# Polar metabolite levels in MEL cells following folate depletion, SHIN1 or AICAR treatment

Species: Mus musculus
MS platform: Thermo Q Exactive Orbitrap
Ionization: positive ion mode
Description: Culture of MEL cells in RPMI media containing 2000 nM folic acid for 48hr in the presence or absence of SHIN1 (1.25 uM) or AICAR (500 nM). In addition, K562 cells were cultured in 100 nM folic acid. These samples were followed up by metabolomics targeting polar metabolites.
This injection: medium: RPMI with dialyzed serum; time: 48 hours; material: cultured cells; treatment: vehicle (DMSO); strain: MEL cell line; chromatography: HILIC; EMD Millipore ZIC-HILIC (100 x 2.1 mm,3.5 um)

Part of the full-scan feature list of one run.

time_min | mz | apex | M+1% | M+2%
2.56 | 120.066 | 4.1e5 | - | -
2.56 | 132.066 | 3.4e5 | - | -
2.56 | 256.065 | 2.9e5 | - | -
2.56 | 144.029 | 2.8e5 | - | -
2.56 | 731.578 | 2.2e5 | - | -
2.58 | 282.119 | 1.3e6 | - | -
2.58 | 145.076 | 1.1e6 | - | -
2.58 | 272.076 | 8.7e5 | 21 | 30
2.58 | 95.060 | 6.2e5 | - | -
2.58 | 230.139 | 5.4e5 | - | -
2.58 | 126.075 | 5.4e5 | - | -
2.58 | 149.071 | 4.6e5 | - | -
2.58 | 128.034 | 4.4e5 | - | -
2.58 | 241.204 | 4.1e5 | - | -
2.58 | 134.045 | 4.1e5 | - | -
2.58 | 156.139 | 4.0e5 | - | -
2.58 | 234.077 | 3.9e5 | - | -
2.58 | 113.023 | 3.9e5 | - | -
2.58 | 159.077 | 3.3e5 | - | -
2.58 | 337.124 | 3.3e5 | - | -
2.58 | 256.093 | 3.3e5 | - | -
2.58 | 257.064 | 3.2e5 | - | -
2.58 | 813.621 | 3.1e5 | - | -
2.58 | 313.103 | 3.0e5 | - | -
2.58 | 252.098 | 2.6e5 | - | -
2.58 | 321.093 | 2.5e5 | - | -
2.58 | 370.135 | 2.2e5 | - | -
2.58 | 358.077 | 2.2e5 | - | -
2.61 | 222.040 | 1.8e6 | - | -
2.61 | 249.061 | 1.5e6 | - | -
2.61 | 307.069 | 1.0e6 | 4 | -
2.61 | 300.119 | 5.5e5 | - | -
2.61 | 302.086 | 5.5e5 | - | -
2.61 | 168.066 | 5.3e5 | - | -
2.61 | 760.617 | 5.1e5 | - | -
2.61 | 212.103 | 4.8e5 | - | -
2.61 | 312.326 | 3.6e5 | 9 | -
2.61 | 704.579 | 3.4e5 | - | -
2.61 | 752.559 | 3.3e5 | - | -
2.61 | 736.577 | 3.0e5 | - | -
